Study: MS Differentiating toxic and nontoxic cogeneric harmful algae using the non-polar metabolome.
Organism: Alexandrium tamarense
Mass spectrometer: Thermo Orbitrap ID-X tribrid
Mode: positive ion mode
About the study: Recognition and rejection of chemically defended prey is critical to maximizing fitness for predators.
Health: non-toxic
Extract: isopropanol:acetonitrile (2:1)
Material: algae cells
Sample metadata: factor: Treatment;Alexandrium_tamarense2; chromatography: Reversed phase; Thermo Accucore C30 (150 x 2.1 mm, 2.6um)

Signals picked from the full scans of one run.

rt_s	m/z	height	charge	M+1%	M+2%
131	556.457	9.9e5	-	-	-
131	352.321	8.7e5	-	-	-
131	312.363	7.2e5	-	-	-
131	440.410	7.2e5	-	-	-
131	1283.701	7.0e5	-	-	-
131	746.563	7.0e5	-	-	-
131	659.287	6.7e5	-	-	-
131	173.448	6.6e5	-	-	-
131	642.458	6.3e5	-	-	-
131	496.436	6.0e5	-	-	-
131	603.408	5.9e5	-	-	-
131	554.426	4.2e6	1	28	-
131	510.364	1.0e6	-	-	-
131	409.379	7.4e5	-	-	-
132	435.395	2.1e6	1	24	-
132	980.558	1.7e6	1	56	18
132	758.472	1.5e6	1	37	-
132	353.389	1.4e6	-	-	-
132	658.510	1.2e6	-	-	-
132	498.415	1.1e6	1	31	-
132	962.547	9.1e5	1	40	-
132	559.382	8.5e5	-	-	-
132	542.442	8.2e5	1	39	-
132	702.536	6.4e5	-	-	-
132	369.348	6.0e5	-	-	-
132	582.473	5.7e5	-	-	-
132	624.426	5.5e5	-	-	-
132	584.416	3.0e6	1	29	-
132	510.400	2.4e6	1	24	-
132	279.232	1.8e6	1	19	-
132	615.404	1.6e6	1	39	-
132	398.363	1.2e6	-	-	-
132	609.198	1.1e6	-	-	-
132	614.484	1.0e6	1	41	-
132	844.557	9.3e5	1	60	-
132	669.256	9.2e5	1	35	-
132	333.240	8.7e5	-	-	-
132	515.355	7.5e5	-	-	-
132	654.530	5.9e5	1	34	-
133	356.316	2.8e6	1	27	-
133	466.374	2.1e6	-	-	-
133	868.509	1.7e6	1	49	-
133	516.389	1.4e6	1	36	-
133	471.329	9.0e5	-	-	-
133	339.289	8.8e5	-	-	-
133	582.509	8.0e5	1	40	-
133	468.405	8.0e5	1	28	-
133	570.458	1.5e6	1	32	-
133	348.203	1.4e6	-	-	-
133	428.373	1.0e6	1	41	-
133	656.510	5.6e5	-	-	-
134	484.436	2.7e6	1	32	-
134	351.253	2.5e6	1	20	-
134	456.405	2.0e6	1	24	-
134	470.420	1.5e6	1	38	-
134	425.363	1.3e6	1	21	-
134	367.321	1.2e6	1	26	-
134	412.379	1.0e6	1	30	-
134	454.426	1.0e6	1	25	-
134	510.452	9.9e5	-	-	-
134	422.348	8.9e5	-	-	-
134	427.303	8.7e5	-	-	-
134	383.316	8.6e5	-	-	-
134	536.379	7.4e5	-	-	-
134	880.593	7.2e5	-	-	-
134	598.468	6.6e5	1	47	-
134	664.419	5.7e5	-	-	-
134	554.441	5.7e5	-	-	-
135	774.552	2.1e6	1	57	-
135	439.378	2.1e6	1	27	-
135	442.389	2.0e6	1	37	-
135	526.431	1.7e6	1	29	-
135	772.521	1.6e6	1	55	-
135	526.483	1.2e6	1	45	-
135	540.462	1.1e6	1	34	-
135	896.625	9.5e5	1	67	-
135	430.389	9.1e5	-	-	-
135	570.473	8.6e5	1	44	-
135	666.458	8.6e5	-	-	-
135	568.494	8.5e5	-	-	-
135	584.489	8.3e5	1	42	-
135	612.483	8.2e5	-	-	-
135	514.447	7.9e5	1	36	-
135	482.420	7.5e5	-	-	-
135	486.415	7.3e5	-	-	-
135	556.363	7.2e5	-	-	-
135	423.347	6.7e5	-	-	-
135	528.462	6.6e5	1	33	-
135	639.531	6.1e5	-	-	-
135	640.515	6.0e5	-	-	-
135	540.499	5.7e5	-	-	-
135	680.473	2.0e6	1	33	-
135	910.604	1.6e6	1	64	-
135	461.360	1.5e6	1	38	-
135	482.405	1.5e6	1	28	-
135	756.457	1.2e6	1	33	-
135	868.557	1.2e6	1	70	-
135	397.331	9.9e5	-	-	-
135	472.400	8.1e5	-	-	-
135	816.489	7.7e5	1	53	-
135	598.504	7.7e5	-	-	-
135	614.499	7.1e5	1	37	-
135	491.371	7.0e5	-	-	-
135	1729.149	6.7e5	1	99	-
135	626.499	6.6e5	1	57	-
135	770.542	6.4e5	-	-	-
135	437.363	6.2e5	-	-	-
135	477.355	6.1e5	-	-	-
135	600.484	6.0e5	-	-	-
135	419.313	5.9e5	-	-	-
135	487.361	5.5e5	-	-	-
136	896.588	3.0e6	1	77	-
136	500.431	7.2e5	1	29	-
136	381.420	2.4e6	1	30	-
136	892.555	1.7e6	1	55	-
136	438.379	1.2e6	-	-	-
136	676.500	9.0e5	1	53	-
137	394.353	1.4e6	-	-	-
137	388.394	1.3e6	-	-	-
137	386.327	1.0e6	-	-	-
137	554.478	9.6e5	-	-	-
137	804.604	7.3e5	-	-	-
137	524.467	7.1e5	1	48	-
137	377.326	6.7e5	-	-	-
137	289.216	3.0e6	1	24	-
137	786.536	1.2e6	1	37	-
137	500.395	9.8e5	-	-	-
137	554.345	9.6e5	-	-	-
137	964.563	8.8e5	1	66	-
137	426.394	8.5e5	-	-	-
137	625.428	6.7e5	-	-	-
137	487.795	6.1e5	-	-	-
137	351.326	5.7e5	-	-	-
138	1008.589	2.7e6	1	57	19
138	818.505	1.8e6	1	54	-
138	402.300	1.5e6	1	40	-
138	992.594	1.5e6	-	-	-
138	800.495	1.3e6	1	45	-
138	526.447	1.1e6	1	29	-
138	760.578	9.0e5	-	-	-
138	488.794	7.7e5	2	65	-
138	333.300	6.8e5	-	-	-
138	603.415	5.7e5	-	-	-
138	409.368	5.5e5	-	-	-
138	772.536	1.5e6	1	53	-
138	716.552	1.2e6	1	36	-
138	990.579	9.7e5	1	68	-
138	802.510	9.4e5	1	43	-
138	852.562	7.9e5	-	-	-
138	685.500	6.0e5	-	-	-
138	1013.544	5.5e5	-	-	-
139	353.341	3.9e6	1	27	-
139	672.526	1.4e6	1	44	-
139	805.450	1.1e6	1	60	-
139	790.547	8.4e5	-	-	-
139	784.557	6.1e5	-	-	-
139	807.466	5.8e5	1	61	-
139	398.399	5.6e5	-	-	-
139	823.461	5.6e5	-	-	-
140	427.303	2.6e6	1	29	-
140	838.547	2.5e6	1	57	15
140	667.418	1.9e6	1	36	-
140	628.500	1.8e6	1	23	-
140	894.561	1.0e6	1	52	-
140	872.589	9.2e5	-	-	-
140	620.392	7.5e5	-	-	-
140	387.311	6.6e5	-	-	-
140	581.903	6.6e5	-	-	-
140	559.388	6.1e5	-	-	-
140	537.375	6.0e5	-	-	-
140	444.405	5.6e5	-	-	-
140	662.463	9.0e5	1	49	-
140	653.402	5.6e5	1	46	-
141	908.540	3.0e6	1	38	-
141	648.447	1.3e6	1	37	-
141	515.362	9.2e5	-	-	-
141	706.489	8.8e5	1	29	-
141	612.520	8.1e5	1	31	-
141	847.576	7.4e5	1	71	-
141	542.478	7.3e5	-	-	-
141	624.447	2.4e6	1	35	-
141	910.640	2.0e6	1	62	-
141	584.473	1.6e6	1	36	-
141	887.480	8.8e5	1	70	-
141	728.510	8.6e5	1	55	-
141	421.368	8.5e5	-	-	-
141	968.665	6.1e5	1	42	-
142	540.447	1.9e6	1	33	-
142	802.589	7.8e5	-	-	-
142	880.613	7.7e5	1	46	-
142	897.559	7.5e5	-	-	-
142	720.505	6.7e5	-	-	-
142	431.384	5.9e5	-	-	-
142	545.402	5.5e5	-	-	-
142	734.521	5.5e5	-	-	-
142	966.703	1.7e6	1	55	-
142	468.441	1.6e6	-	-	-
142	758.563	1.4e6	-	-	-
142	510.488	1.3e6	1	30	-
142	524.504	8.7e5	-	-	-
